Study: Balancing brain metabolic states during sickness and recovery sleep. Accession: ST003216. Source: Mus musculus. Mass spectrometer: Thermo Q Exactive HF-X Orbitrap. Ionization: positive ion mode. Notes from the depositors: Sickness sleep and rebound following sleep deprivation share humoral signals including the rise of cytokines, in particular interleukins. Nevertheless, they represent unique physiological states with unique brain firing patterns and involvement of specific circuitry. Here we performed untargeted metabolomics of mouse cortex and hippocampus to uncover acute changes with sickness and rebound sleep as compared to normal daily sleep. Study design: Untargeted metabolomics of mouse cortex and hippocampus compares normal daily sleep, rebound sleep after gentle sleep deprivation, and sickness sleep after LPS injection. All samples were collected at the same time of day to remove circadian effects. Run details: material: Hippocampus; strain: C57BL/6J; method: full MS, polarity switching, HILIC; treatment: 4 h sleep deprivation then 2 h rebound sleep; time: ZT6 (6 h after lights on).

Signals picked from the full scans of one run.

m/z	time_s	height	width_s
115.050	161	8.1e5	6
114.103	161	5.8e5	8
71.060	161	3.5e5	6
180.159	161	3.0e5	65
97.064	161	2.7e5	8
132.102	162	2.4e6	7
191.086	164	3.6e5	22
101.071	166	3.5e6	6
154.990	166	7.2e5	8
208.108	166	5.4e5	24
272.150	166	3.3e5	10
202.202	167	1.2e6	6
70.065	167	5.4e5	11
383.315	167	4.6e5	107
79.021	167	4.0e5	65
168.123	169	3.4e5	19
128.045	169	2.8e5	17
151.098	170	5.4e6	9
126.103	170	5.4e6	10
125.090	170	5.0e6	13
202.204	170	9.8e5	11
98.079	170	3.8e5	17
213.113	170	3.7e5	12
74.060	171	3.9e6	15
136.022	171	1.7e6	49
276.196	171	5.2e5	51
108.081	171	3.7e5	28
111.080	171	3.4e5	21
526.292	172	1.5e6	11
195.123	172	1.0e6	31
124.098	172	9.6e5	17
517.429	172	9.3e5	85
464.313	172	5.5e5	10
572.488	172	4.1e5	34
112.076	172	3.5e5	22
262.144	172	2.9e5	20
122.060	172	2.7e5	25
132.102	173	4.4e6	15
99.079	173	6.9e5	6
89.071	173	6.5e5	21
545.460	173	5.3e5	116
489.397	173	4.7e5	56
102.128	173	3.5e5	13
383.217	173	3.2e5	151
260.128	173	2.9e5	9
221.170	173	2.8e5	13
328.256	173	2.8e5	40
99.055	174	5.4e6	11
101.035	174	4.5e6	4
73.076	174	3.2e6	15
81.045	174	1.8e6	11
123.066	174	1.6e6	6
115.050	174	1.4e6	11
100.063	174	1.3e6	4
76.039	174	8.1e5	4
94.065	174	7.5e5	25
100.051	174	6.4e5	15
124.089	174	6.3e5	17
86.084	174	3.8e5	18
123.079	174	3.3e5	18
101.071	175	6.0e6	8
136.087	175	5.9e6	6
111.092	175	5.9e6	7
163.098	175	5.0e6	4
153.113	175	4.7e6	4
165.113	175	4.4e6	13
87.092	175	4.4e6	10
149.082	175	3.9e6	7
138.103	175	3.8e6	7
125.082	175	3.8e6	6
140.082	175	3.6e6	7
166.097	175	3.6e6	22
113.071	175	3.3e6	16
84.056	175	3.1e6	16
178.109	175	3.1e6	7
176.093	175	2.8e6	7
109.076	175	2.7e6	3
139.098	175	2.7e6	8
95.060	175	2.6e6	7
164.093	175	2.6e6	7
190.109	175	2.6e6	7
115.087	175	2.1e6	8
150.103	175	2.0e6	3
192.124	175	2.0e6	7
99.092	175	2.0e6	3
125.071	175	1.9e6	13
177.113	175	1.8e6	3
175.098	175	1.8e6	7
207.124	175	1.7e6	29
161.082	175	1.7e6	3
148.087	175	1.6e6	8
108.056	175	1.5e6	3
140.118	175	1.5e6	3
217.119	175	1.5e6	7
181.108	175	1.5e6	7
142.097	175	1.5e6	12
135.066	175	1.5e6	3
127.087	175	1.4e6	11
152.082	175	1.4e6	8
179.093	175	1.4e6	8
